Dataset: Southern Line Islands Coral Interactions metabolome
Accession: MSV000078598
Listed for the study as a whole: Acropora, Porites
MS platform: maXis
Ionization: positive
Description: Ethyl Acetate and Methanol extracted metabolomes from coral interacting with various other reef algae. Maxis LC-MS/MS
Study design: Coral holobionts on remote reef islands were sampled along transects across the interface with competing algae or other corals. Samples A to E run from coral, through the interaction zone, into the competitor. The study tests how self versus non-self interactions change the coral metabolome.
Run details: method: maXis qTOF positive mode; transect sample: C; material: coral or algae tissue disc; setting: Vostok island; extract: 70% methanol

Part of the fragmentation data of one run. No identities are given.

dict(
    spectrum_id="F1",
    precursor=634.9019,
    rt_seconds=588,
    ions={122.053: 15, 158.963: 36, 165.080: 13, 176.979: 18, 178.005: 15, 186.950: 16, 197.118: 14, 205.120: 14, 220.105: 17, 226.951: 100, 227.957: 17, 235.137: 14, 268.134: 13, 271.216: 15, 289.206: 18, 349.223: 16, 361.269: 18, 373.268: 13, 411.194: 19, 420.346: 14, 420.889: 13, 429.912: 14, 431.250: 14, 431.378: 14, 455.352: 14, 463.210: 16, 466.538: 29, 487.430: 15, 523.333: 18, 563.133: 14, 571.848: 16, 631.340: 17, 631.477: 18, 632.386: 14, 632.464: 14, 632.546: 16}
)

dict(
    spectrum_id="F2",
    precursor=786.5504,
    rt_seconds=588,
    ions={125.108: 23, 163.109: 18, 177.164: 19, 226.953: 100, 227.195: 18, 280.155: 25, 286.302: 18, 291.903: 19, 293.149: 20, 297.235: 17, 341.206: 24, 362.926: 23, 364.191: 18, 365.183: 24, 378.687: 19, 379.906: 18, 379.937: 18, 390.301: 18, 406.289: 18, 409.722: 17, 409.940: 20, 416.876: 17, 420.236: 17, 466.532: 51, 467.536: 26, 472.898: 19, 515.896: 23, 545.463: 17, 557.470: 18, 591.360: 19, 662.461: 20, 717.560: 19, 729.630: 18, 784.518: 18, 784.594: 21, 784.670: 28}
)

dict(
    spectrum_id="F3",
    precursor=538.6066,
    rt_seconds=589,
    ions={137.048: 11, 200.950: 13, 217.159: 11, 226.946: 10, 240.266: 11, 246.229: 11, 254.285: 27, 255.282: 15, 277.135: 10, 282.315: 17, 284.295: 12, 293.097: 13, 387.287: 13, 422.192: 12, 441.225: 24, 448.299: 12, 457.299: 11, 473.292: 10, 473.344: 12, 473.402: 14, 479.303: 11, 484.284: 11, 492.548: 100, 493.549: 33, 494.562: 13, 495.225: 11, 495.259: 25, 497.280: 53, 498.277: 30, 520.546: 21, 520.592: 17, 521.553: 14, 521.591: 15, 535.354: 11, 536.584: 51, 536.607: 68}
)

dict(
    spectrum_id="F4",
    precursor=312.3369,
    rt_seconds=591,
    ions={98.097: 79, 124.082: 98, 127.077: 81, 160.118: 81, 162.149: 100, 173.839: 30, 189.075: 47, 198.080: 57, 212.140: 74, 228.228: 85, 266.283: 89, 280.294: 79, 294.311: 79}
)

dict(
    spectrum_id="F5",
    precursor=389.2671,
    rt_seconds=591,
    ions={103.953: 41, 109.099: 40, 120.088: 43, 135.119: 43, 136.073: 46, 149.024: 39, 150.092: 46, 151.091: 100, 153.129: 36, 177.084: 45, 183.070: 39, 189.085: 48, 218.116: 36, 221.108: 32, 233.106: 34, 235.128: 34, 237.107: 49, 245.078: 44, 248.144: 35, 263.157: 34, 273.146: 36, 287.150: 35, 290.221: 44, 301.131: 37, 309.226: 32, 331.249: 34, 333.157: 39, 333.201: 33, 333.230: 33, 342.202: 51, 347.220: 35, 356.223: 35, 370.128: 41, 371.216: 44, 387.164: 36, 387.249: 66}
)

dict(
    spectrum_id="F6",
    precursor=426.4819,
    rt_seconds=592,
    ions={85.950: 37, 95.088: 31, 108.087: 46, 111.045: 32, 123.115: 40, 125.028: 30, 130.156: 33, 135.082: 45, 137.055: 30, 149.092: 37, 161.054: 36, 171.105: 38, 191.101: 32, 197.045: 35, 202.208: 38, 203.038: 30, 216.933: 30, 220.932: 38, 226.251: 100, 235.092: 30, 237.102: 30, 237.135: 35, 240.920: 33, 253.769: 29, 254.283: 56, 285.137: 33, 287.221: 29, 289.164: 31, 337.228: 33, 358.157: 33, 361.275: 32, 373.271: 31, 380.190: 37, 408.456: 55, 409.458: 34, 424.225: 29}
)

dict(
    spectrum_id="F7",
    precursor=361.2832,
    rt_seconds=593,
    ions={58.001: 46, 58.068: 21, 90.974: 32, 100.110: 29, 113.055: 18, 119.085: 60, 123.980: 22, 158.964: 100, 159.912: 32, 159.992: 13, 178.991: 16, 218.122: 33, 221.113: 22, 249.139: 24, 263.083: 28, 264.198: 22, 265.098: 18, 271.137: 32, 273.140: 24, 299.156: 24, 301.180: 40, 303.150: 16, 313.215: 29, 315.353: 21, 317.165: 34, 317.212: 36, 326.211: 24, 359.232: 23, 359.345: 23}
)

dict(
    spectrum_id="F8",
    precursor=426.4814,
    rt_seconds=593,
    ions={97.102: 35, 109.101: 44, 111.081: 36, 111.842: 33, 115.071: 40, 156.109: 33, 158.959: 36, 162.129: 36, 163.073: 42, 181.080: 34, 185.095: 44, 193.076: 40, 198.219: 35, 202.213: 34, 226.251: 100, 226.949: 50, 227.256: 43, 230.246: 66, 239.198: 38, 254.115: 43, 254.284: 78, 255.287: 93, 258.276: 73, 261.185: 34, 263.125: 35, 265.098: 42, 282.303: 41, 299.129: 43, 366.268: 37, 371.213: 35, 385.202: 46, 397.256: 35, 409.232: 41, 410.455: 43, 424.269: 43, 424.473: 38}
)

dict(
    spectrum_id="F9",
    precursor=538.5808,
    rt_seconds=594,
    ions={99.084: 14, 125.131: 14, 129.105: 12, 151.084: 12, 158.959: 12, 178.978: 13, 193.093: 13, 223.097: 13, 235.129: 14, 235.248: 15, 254.283: 63, 255.286: 14, 265.257: 13, 280.294: 13, 282.311: 41, 283.324: 17, 286.308: 40, 293.138: 19, 359.228: 12, 397.232: 15, 417.359: 12, 438.296: 16, 451.339: 13, 469.351: 13, 492.547: 100, 493.551: 58, 494.552: 31, 495.258: 28, 498.264: 13, 513.114: 15, 520.534: 16, 520.576: 34, 522.564: 14, 536.274: 15, 536.334: 14, 536.607: 96}
)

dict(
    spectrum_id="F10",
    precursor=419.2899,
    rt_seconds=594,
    ions={87.945: 65, 95.080: 59, 123.046: 70, 149.019: 67, 149.094: 100, 153.058: 55, 158.958: 77, 173.058: 88, 193.084: 62, 207.135: 62, 217.100: 56, 220.099: 55, 220.879: 97, 235.099: 61, 245.131: 62, 258.132: 65, 259.044: 56, 261.188: 59, 289.110: 74, 292.236: 56, 321.202: 58, 329.173: 55, 331.235: 73, 332.301: 71, 337.195: 80, 347.128: 55, 353.165: 55, 359.156: 59, 361.245: 74, 361.893: 68, 363.246: 62, 371.244: 82, 373.233: 80, 417.221: 67, 417.253: 61, 417.332: 67}
)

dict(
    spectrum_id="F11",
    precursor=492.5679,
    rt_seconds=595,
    ions={112.118: 53, 119.087: 58, 123.115: 61, 179.103: 65, 181.051: 62, 183.097: 54, 184.890: 54, 191.177: 61, 193.083: 53, 201.129: 62, 207.097: 59, 217.115: 54, 218.078: 78, 237.071: 55, 242.285: 58, 250.095: 53, 277.135: 62, 277.165: 62, 279.123: 57, 289.080: 54, 291.223: 54, 292.232: 64, 316.057: 68, 317.747: 72, 402.309: 59, 408.703: 70, 410.471: 73, 445.329: 62, 462.353: 76, 470.455: 58, 479.055: 53, 489.400: 58, 489.429: 61, 490.321: 100, 490.431: 57, 490.533: 85}
)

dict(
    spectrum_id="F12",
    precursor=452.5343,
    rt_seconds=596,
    ions={104.991: 79, 111.117: 59, 123.038: 63, 131.965: 60, 147.113: 86, 153.058: 81, 175.114: 63, 179.101: 60, 188.983: 60, 190.979: 59, 204.229: 67, 208.101: 59, 219.131: 73, 221.114: 59, 222.126: 70, 228.273: 63, 238.102: 76, 243.290: 71, 249.158: 62, 251.113: 65, 256.318: 60, 261.027: 75, 277.145: 63, 279.150: 62, 293.220: 71, 297.084: 65, 319.140: 73, 343.345: 73, 349.185: 68, 380.792: 60, 385.272: 76, 413.214: 62, 419.350: 81, 432.701: 67, 450.229: 70, 450.299: 100}
)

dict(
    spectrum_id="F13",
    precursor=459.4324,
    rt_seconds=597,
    ions={109.068: 53, 109.099: 55, 109.130: 53, 121.065: 46, 123.080: 53, 124.122: 49, 134.093: 51, 157.088: 60, 164.107: 51, 164.143: 46, 167.102: 60, 171.097: 59, 177.109: 51, 188.051: 46, 207.089: 44, 216.166: 55, 237.109: 100, 249.186: 69, 252.999: 54, 299.066: 44, 303.149: 54, 319.189: 44, 320.239: 54, 321.287: 55, 333.128: 49, 337.151: 56, 375.324: 45, 387.216: 42, 399.274: 49, 401.264: 44, 402.273: 42, 404.305: 49, 455.985: 48, 457.214: 52, 457.342: 49, 457.404: 67}
)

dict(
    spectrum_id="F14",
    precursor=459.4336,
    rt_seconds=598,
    ions={109.066: 28, 109.099: 22, 140.141: 23, 147.077: 25, 163.111: 32, 171.064: 28, 173.014: 22, 217.118: 24, 239.098: 27, 245.087: 27, 250.111: 30, 250.183: 25, 265.137: 27, 297.176: 24, 303.201: 24, 317.203: 25, 319.186: 23, 326.168: 24, 359.232: 37, 361.223: 27, 363.280: 24, 371.298: 42, 373.337: 26, 403.274: 25, 404.097: 26, 405.042: 26, 426.715: 25, 441.323: 27, 443.294: 38, 457.272: 38, 457.310: 54, 457.399: 100}
)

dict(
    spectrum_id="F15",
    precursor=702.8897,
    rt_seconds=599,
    ions={133.084: 19, 137.058: 16, 192.121: 14, 215.175: 19, 216.918: 21, 225.115: 14, 226.951: 100, 232.106: 14, 238.112: 17, 243.940: 19, 252.196: 15, 261.147: 16, 270.097: 15, 273.194: 20, 275.164: 14, 277.126: 14, 294.938: 30, 307.152: 17, 361.167: 15, 362.924: 42, 362.962: 15, 406.218: 15, 409.276: 16, 413.390: 15, 414.807: 14, 419.286: 14, 430.911: 39, 466.531: 34, 467.543: 17, 541.812: 18, 587.423: 14, 587.466: 17, 600.505: 16, 657.681: 15, 699.982: 21, 700.483: 20}
)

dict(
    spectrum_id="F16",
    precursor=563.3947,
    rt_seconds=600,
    ions={104.994: 13, 119.085: 13, 126.061: 15, 135.119: 15, 158.963: 64, 165.050: 15, 173.004: 13, 178.091: 13, 205.089: 14, 226.951: 100, 229.177: 14, 233.123: 13, 241.100: 13, 242.282: 17, 253.143: 14, 254.287: 14, 279.154: 17, 281.130: 13, 282.315: 20, 417.235: 13, 431.267: 14, 443.405: 15, 473.241: 19, 520.586: 68, 525.421: 15, 539.197: 17, 548.576: 14, 560.471: 20, 560.515: 16, 561.331: 39, 561.342: 24, 561.441: 17, 561.482: 16, 561.539: 14, 561.737: 13, 561.879: 13}
)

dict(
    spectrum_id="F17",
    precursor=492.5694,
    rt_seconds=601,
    ions={115.079: 52, 123.119: 59, 135.119: 65, 141.163: 49, 158.190: 62, 158.962: 90, 165.126: 51, 168.039: 54, 200.083: 62, 205.049: 54, 208.880: 51, 240.198: 65, 240.274: 53, 242.278: 100, 252.089: 49, 268.294: 93, 270.311: 89, 290.782: 51, 299.101: 57, 320.204: 57, 324.302: 59, 333.173: 70, 337.210: 63, 362.359: 52, 377.224: 84, 403.318: 54, 405.185: 57, 405.275: 52, 489.329: 64, 489.386: 56, 489.429: 80, 489.502: 57, 490.315: 78, 490.331: 54, 490.431: 98, 490.505: 54}
)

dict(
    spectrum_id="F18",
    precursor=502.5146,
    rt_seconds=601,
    ions={110.123: 40, 127.109: 41, 135.055: 47, 137.104: 45, 149.134: 100, 166.081: 42, 186.045: 49, 193.096: 43, 197.018: 45, 245.112: 42, 252.871: 68, 253.871: 43, 269.034: 40, 309.234: 42, 315.160: 44, 335.217: 42, 345.221: 53, 347.188: 52, 347.288: 44, 360.203: 45, 361.265: 41, 363.163: 45, 412.438: 45, 417.344: 42, 429.305: 42, 435.219: 51, 468.240: 46, 485.358: 47, 487.395: 47, 499.392: 44, 500.305: 47, 500.521: 47}
)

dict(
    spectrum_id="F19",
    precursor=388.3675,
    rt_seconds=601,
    ions={105.104: 42, 107.084: 49, 109.099: 38, 130.918: 53, 149.027: 42, 167.068: 62, 184.889: 42, 195.025: 49, 197.132: 49, 203.002: 58, 204.101: 54, 215.114: 54, 220.102: 43, 221.119: 62, 222.144: 48, 224.104: 49, 233.077: 42, 234.812: 69, 235.126: 41, 237.091: 40, 287.107: 49, 287.141: 40, 295.197: 44, 298.176: 65, 301.222: 54, 318.211: 100, 331.138: 48, 331.185: 65, 331.261: 47, 333.234: 42, 342.199: 53, 343.190: 48, 349.149: 51, 369.196: 41, 384.663: 44, 386.246: 56}
)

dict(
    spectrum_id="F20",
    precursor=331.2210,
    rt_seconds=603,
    ions={109.100: 80, 121.098: 42, 123.082: 80, 125.090: 76, 135.082: 30, 151.150: 90, 163.073: 72, 173.991: 74, 177.101: 92, 181.096: 62, 190.059: 44, 237.145: 50, 240.278: 98, 259.736: 68, 272.200: 94, 300.169: 92, 303.128: 82, 314.174: 100, 329.159: 52, 329.195: 66}
)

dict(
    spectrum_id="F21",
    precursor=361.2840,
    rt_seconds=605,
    ions={90.979: 32, 112.088: 42, 123.074: 22, 145.098: 21, 158.963: 100, 159.964: 33, 165.084: 32, 205.082: 40, 207.128: 41, 218.938: 31, 221.111: 25, 222.116: 27, 223.090: 25, 223.129: 34, 231.086: 30, 232.067: 16, 235.128: 39, 237.066: 23, 249.106: 17, 261.113: 33, 261.148: 22, 263.120: 32, 301.030: 21, 301.147: 26, 303.189: 23, 303.809: 23, 305.136: 33, 305.194: 31, 308.001: 16, 313.178: 23, 315.192: 23, 343.155: 28, 345.163: 35, 359.150: 29, 359.201: 27, 359.249: 32}
)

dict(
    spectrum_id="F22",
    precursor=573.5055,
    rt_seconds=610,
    ions={109.068: 32, 111.114: 30, 117.097: 30, 151.064: 31, 158.961: 54, 181.079: 33, 186.123: 32, 195.063: 51, 219.122: 38, 237.162: 31, 260.165: 32, 301.055: 33, 302.217: 32, 302.286: 32, 347.290: 39, 348.226: 41, 363.252: 34, 371.151: 35, 415.275: 32, 432.303: 43, 438.320: 30, 457.413: 34, 458.286: 34, 509.433: 34, 512.369: 30, 513.448: 39, 513.456: 43, 515.469: 53, 541.350: 33, 554.507: 31, 570.500: 51, 570.994: 34, 571.422: 98, 571.462: 97, 571.480: 100, 571.551: 57}
)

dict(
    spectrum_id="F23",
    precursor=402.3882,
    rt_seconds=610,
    ions={105.066: 30, 107.083: 13, 118.082: 8, 119.083: 9, 125.062: 12, 132.080: 19, 133.985: 8, 135.114: 10, 137.060: 10, 139.069: 12, 149.874: 10, 150.091: 100, 150.125: 10, 151.093: 20, 153.031: 14, 178.085: 10, 205.032: 11, 221.110: 10, 235.008: 9, 263.122: 9, 268.287: 10, 274.729: 9, 300.128: 13, 303.188: 9, 317.181: 12, 331.193: 9, 333.184: 9, 342.321: 10, 346.239: 9, 355.144: 10, 358.305: 9, 359.191: 10, 359.221: 10, 359.289: 10, 373.303: 10, 385.211: 9}
)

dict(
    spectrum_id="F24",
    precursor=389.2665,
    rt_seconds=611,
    ions={65.063: 49, 119.085: 55, 122.031: 68, 133.091: 44, 135.107: 43, 138.059: 60, 139.118: 48, 152.163: 51, 159.897: 44, 165.147: 58, 179.069: 52, 193.090: 55, 235.093: 61, 237.114: 42, 254.754: 43, 273.035: 57, 275.171: 42, 277.208: 53, 319.151: 45, 326.223: 51, 326.252: 66, 329.173: 58, 329.239: 51, 331.184: 68, 331.266: 58, 336.170: 48, 354.196: 55, 370.195: 51, 373.242: 47, 375.452: 44, 384.836: 42, 387.208: 57, 387.239: 100, 387.296: 57}
)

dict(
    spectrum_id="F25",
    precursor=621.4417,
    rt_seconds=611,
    ions={106.065: 50, 141.083: 45, 153.063: 47, 180.048: 41, 216.924: 74, 226.949: 100, 227.955: 39, 237.118: 37, 237.222: 36, 238.136: 43, 252.247: 36, 265.313: 40, 283.105: 42, 284.310: 45, 295.173: 41, 299.177: 41, 311.278: 39, 314.337: 41, 315.033: 36, 376.892: 39, 409.187: 36, 486.355: 36, 508.325: 39, 509.803: 45, 520.559: 41, 583.896: 36, 600.505: 39, 606.627: 41, 617.870: 39, 618.457: 41, 618.516: 37, 619.293: 36, 619.360: 36, 619.397: 79, 619.449: 50, 619.490: 46}
)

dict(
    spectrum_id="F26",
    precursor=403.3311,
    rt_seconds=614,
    ions={46.011: 46, 109.074: 31, 132.082: 29, 147.120: 33, 149.140: 42, 150.092: 100, 162.058: 37, 167.098: 38, 205.074: 36, 218.081: 37, 227.198: 29, 237.117: 36, 247.201: 32, 249.183: 30, 261.140: 39, 263.125: 39, 274.167: 31, 277.168: 36, 284.267: 36, 287.255: 33, 293.226: 35, 305.138: 31, 311.948: 37, 313.166: 32, 317.162: 35, 317.201: 31, 317.240: 31, 321.180: 29, 328.718: 33, 331.214: 33, 335.147: 35, 345.179: 36, 347.249: 55, 376.149: 34, 401.197: 53, 401.257: 31}
)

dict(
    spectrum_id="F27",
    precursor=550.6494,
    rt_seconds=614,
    ions={96.120: 71, 109.099: 57, 115.073: 57, 123.079: 63, 123.121: 61, 137.128: 65, 142.926: 65, 164.107: 57, 165.090: 59, 181.080: 60, 195.108: 59, 234.223: 67, 235.126: 59, 247.251: 61, 263.167: 63, 266.285: 67, 269.116: 61, 282.319: 89, 284.294: 73, 293.141: 57, 307.180: 65, 309.282: 76, 381.356: 61, 390.072: 59, 413.198: 89, 413.278: 63, 459.233: 80, 483.329: 100, 492.563: 60, 495.557: 60, 513.321: 65, 547.427: 97, 548.331: 61, 548.350: 85, 548.403: 87, 548.573: 61}
)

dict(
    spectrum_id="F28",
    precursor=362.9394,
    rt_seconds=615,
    ions={93.101: 17, 109.103: 20, 111.079: 21, 122.033: 21, 122.105: 19, 158.962: 62, 165.046: 17, 181.050: 17, 184.879: 17, 189.053: 20, 193.084: 18, 209.090: 20, 213.011: 18, 226.947: 25, 233.122: 16, 249.133: 19, 263.151: 16, 268.140: 22, 269.756: 18, 272.150: 19, 275.207: 18, 277.172: 17, 277.211: 16, 293.140: 26, 301.263: 20, 304.165: 18, 305.162: 20, 315.198: 18, 324.990: 25, 348.222: 24, 360.208: 17, 360.353: 20, 361.143: 16, 361.169: 27, 361.229: 64, 361.269: 100}
)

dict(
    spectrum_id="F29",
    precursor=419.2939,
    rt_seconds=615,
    ions={96.043: 55, 106.032: 66, 107.055: 55, 112.046: 66, 121.065: 52, 123.115: 61, 135.105: 61, 165.051: 68, 176.085: 56, 179.069: 56, 193.084: 58, 199.085: 61, 203.172: 51, 209.082: 79, 216.921: 61, 221.148: 85, 233.134: 56, 237.144: 66, 261.152: 51, 289.141: 54, 291.202: 66, 291.236: 56, 301.142: 51, 303.180: 62, 321.209: 52, 332.195: 56, 333.157: 62, 349.193: 63, 357.201: 63, 359.220: 61, 361.158: 54, 363.264: 56, 371.274: 59, 374.378: 52, 401.306: 55, 417.287: 100}
)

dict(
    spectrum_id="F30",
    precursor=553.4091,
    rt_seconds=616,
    ions={101.058: 8, 109.101: 8, 125.092: 9, 139.038: 9, 151.150: 12, 152.895: 8, 158.965: 12, 178.967: 8, 193.097: 9, 193.191: 9, 213.122: 8, 240.265: 8, 247.091: 8, 263.193: 10, 282.315: 8, 283.312: 11, 308.330: 8, 312.816: 8, 313.181: 100, 314.186: 21, 315.175: 17, 321.169: 8, 330.275: 8, 396.200: 8, 397.219: 8, 406.235: 8, 492.561: 14, 494.556: 10, 497.552: 8, 509.454: 8, 540.470: 8, 550.622: 34, 550.674: 8, 551.343: 16, 551.626: 20, 551.633: 24}
)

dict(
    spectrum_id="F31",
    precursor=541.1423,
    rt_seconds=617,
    ions={115.070: 15, 133.083: 16, 148.066: 16, 149.039: 16, 149.062: 24, 150.141: 18, 155.108: 19, 226.954: 31, 269.131: 19, 282.052: 26, 299.056: 16, 301.050: 44, 302.064: 18, 330.159: 17, 341.011: 20, 363.032: 18, 377.257: 16, 396.276: 16, 397.299: 17, 405.289: 17, 418.020: 21, 425.510: 20, 429.233: 15, 475.202: 16, 479.058: 15, 485.391: 21, 492.549: 39, 493.541: 19, 494.557: 18, 502.496: 47, 503.497: 21, 520.568: 40, 538.588: 100, 538.782: 16, 539.297: 18, 539.594: 63}
)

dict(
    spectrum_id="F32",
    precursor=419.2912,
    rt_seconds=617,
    ions={120.090: 40, 123.117: 36, 135.093: 43, 142.058: 40, 179.066: 35, 205.122: 33, 216.921: 35, 235.125: 32, 237.101: 46, 247.166: 30, 249.141: 38, 255.169: 33, 257.144: 35, 263.168: 34, 265.097: 28, 277.141: 30, 277.175: 32, 289.211: 34, 291.113: 32, 291.222: 30, 305.122: 32, 307.143: 29, 323.141: 37, 332.318: 30, 333.204: 33, 336.160: 29, 350.178: 33, 357.230: 31, 359.255: 65, 361.202: 38, 361.244: 30, 376.218: 42, 417.201: 59, 417.254: 100, 417.307: 84, 417.366: 31}
)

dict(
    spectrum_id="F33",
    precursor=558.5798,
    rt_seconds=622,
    ions={121.098: 33, 125.100: 35, 153.090: 34, 167.068: 32, 169.047: 39, 207.092: 32, 216.920: 50, 217.081: 31, 226.950: 58, 247.165: 34, 271.902: 30, 313.167: 30, 345.244: 32, 350.102: 34, 353.054: 33, 357.199: 29, 359.246: 32, 372.166: 35, 389.253: 34, 389.349: 34, 420.118: 36, 425.385: 31, 461.396: 31, 469.309: 30, 489.375: 30, 490.349: 30, 495.338: 49, 499.390: 35, 501.370: 36, 516.589: 31, 520.569: 31, 540.853: 35, 555.370: 36, 555.405: 30, 555.467: 49, 556.474: 100}
)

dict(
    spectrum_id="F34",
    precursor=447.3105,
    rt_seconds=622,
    ions={107.964: 30, 111.111: 32, 117.035: 32, 123.036: 31, 153.048: 37, 158.968: 34, 165.098: 32, 175.951: 32, 180.990: 35, 207.061: 33, 212.112: 63, 223.092: 32, 237.136: 35, 247.127: 30, 273.151: 33, 277.106: 34, 297.157: 30, 305.174: 38, 308.129: 36, 313.153: 34, 336.181: 54, 353.193: 40, 361.292: 30, 387.210: 32, 387.320: 48, 399.228: 33, 405.393: 32, 418.749: 44, 421.707: 40, 422.660: 34, 444.453: 31, 445.246: 70, 445.278: 61, 445.327: 100, 445.367: 59, 445.793: 35}
)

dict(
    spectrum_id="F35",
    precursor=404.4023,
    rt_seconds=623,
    ions={95.963: 58, 112.044: 56, 131.009: 54, 134.091: 54, 137.102: 62, 153.050: 61, 164.073: 54, 175.114: 54, 187.115: 67, 190.100: 67, 192.106: 50, 195.147: 61, 197.084: 50, 204.988: 64, 210.999: 64, 217.117: 72, 218.107: 68, 222.806: 69, 255.156: 51, 263.179: 64, 267.055: 65, 277.170: 54, 279.196: 61, 282.311: 56, 292.164: 56, 293.136: 64, 306.247: 54, 346.245: 54, 347.186: 100, 352.365: 56, 401.288: 56, 402.292: 76, 402.337: 54, 402.369: 89, 402.401: 56, 402.441: 53}
)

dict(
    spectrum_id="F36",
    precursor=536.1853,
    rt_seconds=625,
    ions={125.023: 7, 147.063: 35, 148.063: 9, 149.044: 71, 151.042: 10, 167.055: 23, 207.032: 14, 221.085: 15, 223.064: 15, 239.090: 13, 270.313: 10, 281.051: 86, 282.048: 37, 283.045: 15, 284.043: 8, 284.293: 9, 299.061: 100, 300.062: 38, 301.057: 28, 326.965: 18, 341.015: 11, 342.017: 8, 343.006: 8, 344.978: 14, 345.974: 10, 346.973: 10, 359.025: 23, 403.236: 7, 415.038: 41, 416.033: 13, 417.032: 15, 477.243: 7, 492.553: 12, 493.546: 10, 533.354: 9, 533.818: 7}
)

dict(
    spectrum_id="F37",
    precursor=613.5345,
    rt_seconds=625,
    ions={97.101: 56, 119.008: 60, 143.109: 57, 153.052: 69, 158.969: 55, 175.037: 51, 177.188: 51, 215.130: 54, 250.176: 49, 254.121: 49, 284.294: 89, 287.163: 51, 300.151: 50, 301.318: 51, 317.225: 50, 339.050: 64, 345.242: 77, 346.126: 51, 347.251: 61, 361.274: 52, 377.257: 49, 379.247: 62, 404.276: 48, 446.286: 55, 501.266: 51, 529.404: 48, 541.276: 51, 557.414: 82, 557.482: 71, 573.389: 50, 576.854: 61, 592.519: 49, 598.367: 99, 611.344: 55, 611.497: 100, 611.921: 49}
)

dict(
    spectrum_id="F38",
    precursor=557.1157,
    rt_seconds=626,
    ions={50.911: 28, 117.056: 27, 123.126: 36, 205.149: 30, 216.925: 75, 218.921: 33, 226.950: 67, 230.937: 25, 233.116: 30, 249.114: 28, 261.147: 28, 282.305: 25, 319.228: 37, 326.227: 27, 389.280: 26, 405.279: 25, 419.278: 27, 443.811: 28, 446.296: 30, 464.522: 38, 471.419: 30, 487.414: 39, 489.402: 30, 491.424: 26, 493.290: 35, 497.443: 32, 499.449: 35, 523.811: 27, 534.810: 28, 554.362: 33, 554.875: 32, 555.353: 53, 555.397: 44, 555.473: 100}
)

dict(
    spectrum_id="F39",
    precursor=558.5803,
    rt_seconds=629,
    ions={145.092: 41, 149.062: 45, 205.122: 43, 205.154: 42, 216.922: 99, 217.105: 57, 219.036: 52, 221.112: 61, 226.949: 100, 250.107: 42, 263.202: 48, 266.977: 41, 285.113: 41, 329.216: 42, 331.267: 42, 333.207: 42, 374.314: 47, 375.250: 42, 387.286: 60, 432.489: 48, 443.352: 42, 474.447: 54, 485.304: 44, 487.358: 41, 489.291: 53, 499.450: 52, 501.354: 57, 505.303: 43, 525.842: 45, 555.345: 49, 555.474: 63, 556.345: 53, 556.479: 73, 556.815: 40}
)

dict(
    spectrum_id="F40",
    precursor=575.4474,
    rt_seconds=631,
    ions={109.105: 27, 132.985: 28, 137.095: 28, 158.962: 27, 203.138: 27, 223.088: 28, 226.949: 57, 234.117: 30, 235.120: 40, 253.128: 30, 307.232: 31, 335.227: 34, 348.189: 30, 351.169: 28, 391.249: 31, 407.239: 27, 459.424: 66, 463.303: 72, 473.428: 50, 474.450: 36, 485.462: 27, 499.461: 27, 516.360: 28, 534.748: 27, 535.234: 100, 536.241: 33, 537.238: 74, 538.233: 40, 572.508: 95, 572.561: 37, 573.332: 36, 573.372: 58, 573.451: 54, 573.459: 66, 573.495: 53, 573.604: 40}
)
